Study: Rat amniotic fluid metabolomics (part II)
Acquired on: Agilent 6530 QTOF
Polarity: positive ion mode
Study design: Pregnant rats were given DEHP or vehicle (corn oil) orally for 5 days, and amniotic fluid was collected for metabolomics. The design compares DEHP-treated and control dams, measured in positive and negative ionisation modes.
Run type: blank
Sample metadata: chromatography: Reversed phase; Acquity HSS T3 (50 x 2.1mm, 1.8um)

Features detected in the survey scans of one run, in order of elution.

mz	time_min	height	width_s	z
234.893	0.56	1.4e4	2	-
177.060	0.56	1.2e4	3	-
381.023	0.56	9.6e3	2	-
396.994	0.56	5.2e3	2	-
250.868	0.56	4.5e3	2	-
375.016	0.56	4.0e3	2	-
284.909	0.56	3.8e3	3	-
231.122	0.62	1.7e4	2	-
258.089	0.62	1.5e4	2	-
235.142	0.62	7.3e3	2	-
262.988	0.62	5.8e3	2	-
494.828	0.62	4.6e3	2	-
227.102	0.63	2.1e4	2	-
416.983	0.63	7.2e3	3	1
223.069	0.63	3.7e3	2	-
90.036	0.64	7.9e3	3	-
359.023	0.65	2.7e4	3	1
374.997	0.65	1.7e4	3	-
695.089	0.65	8.1e3	4	-
711.062	0.65	7.4e3	4	1
717.072	0.65	6.4e3	4	-
739.052	0.65	4.9e3	4	-
755.026	0.65	4.3e3	3	-
390.973	0.65	3.9e3	4	-
673.105	0.66	1.4e4	4	1
689.082	0.66	9.7e3	4	-
987.183	0.66	4.5e3	4	-
651.127	0.67	2.2e4	5	1
527.063	0.67	5.2e3	3	1
369.001	0.68	3.6e3	4	-
338.062	0.69	9.0e3	2	-
667.102	0.70	1.5e4	6	-
965.203	0.70	9.5e3	6	1
981.178	0.70	7.6e3	5	1
551.067	0.70	6.3e3	3	-
567.041	0.70	4.0e3	2	-
230.987	0.71	1.5e4	3	-
236.996	0.71	1.0e4	2	-
529.086	0.71	7.0e3	3	-
252.972	0.71	4.3e3	3	-
943.223	0.72	2.8e4	4	1
959.194	0.72	1.7e4	4	1
661.092	0.72	6.9e3	6	1
523.070	0.72	6.0e3	3	-
975.162	0.72	6.0e3	5	1
974.154	0.72	4.0e3	10	-
937.208	0.73	1.0e4	6	1
952.172	0.73	5.8e3	9	-
247.092	0.75	1.4e4	8	1
953.175	0.75	5.6e3	6	1
607.159	0.75	5.0e3	6	1
915.227	0.76	1.6e4	5	1
166.026	0.76	1.5e4	5	2
236.095	0.76	7.3e3	10	-
647.114	0.77	7.1e3	10	-
930.191	0.80	1.2e4	8	1
901.237	0.80	5.0e3	7	-
609.149	0.81	3.8e3	10	1
355.015	0.81	3.7e3	10	-
651.127	0.82	4.6e3	9	1
134.041	0.82	3.9e3	10	-
247.817	0.82	5.5e3	4	-
177.086	0.83	2.5e4	14	-
638.100	0.83	7.5e3	9	1
259.093	0.84	2.2e4	3	1
129.519	0.84	4.2e3	5	-
460.087	0.85	7.1e3	4	1
187.070	0.86	8.1e3	19	-
55.055	0.87	1.7e4	5	-
192.033	0.87	1.5e4	6	1
254.125	0.87	5.7e3	5	-
146.028	0.87	3.9e3	4	-
203.051	0.88	4.1e3	25	-
186.112	0.89	1.5e4	5	-
148.095	0.90	1.8e4	6	-
247.095	0.90	4.9e3	2	-
269.122	0.90	4.6e3	4	1
203.139	0.91	7.2e3	4	-
245.078	0.91	4.9e3	4	-
178.088	0.91	4.2e3	10	-
115.051	0.91	3.9e3	5	-
267.059	0.91	3.8e3	5	-
414.738	0.92	2.7e4	3	2
348.070	0.92	2.2e4	4	-
828.469	0.92	7.9e3	3	1
207.873	0.92	6.9e3	3	2
178.091	0.92	4.4e3	6	-
158.117	0.93	1.4e4	3	-
110.012	0.93	1.1e4	11	-
84.080	0.93	5.8e3	5	1
159.069	0.93	3.8e3	4	-
288.203	0.94	9.2e3	4	1
131.082	0.94	8.7e3	6	-
205.029	0.94	8.4e3	10	-
175.111	0.94	6.0e3	8	-
346.010	0.95	1.3e4	13	1
349.055	0.95	9.0e3	4	-
91.039	0.95	4.5e3	3	-
172.042	0.95	4.4e3	6	-
499.073	0.96	6.7e3	9	1
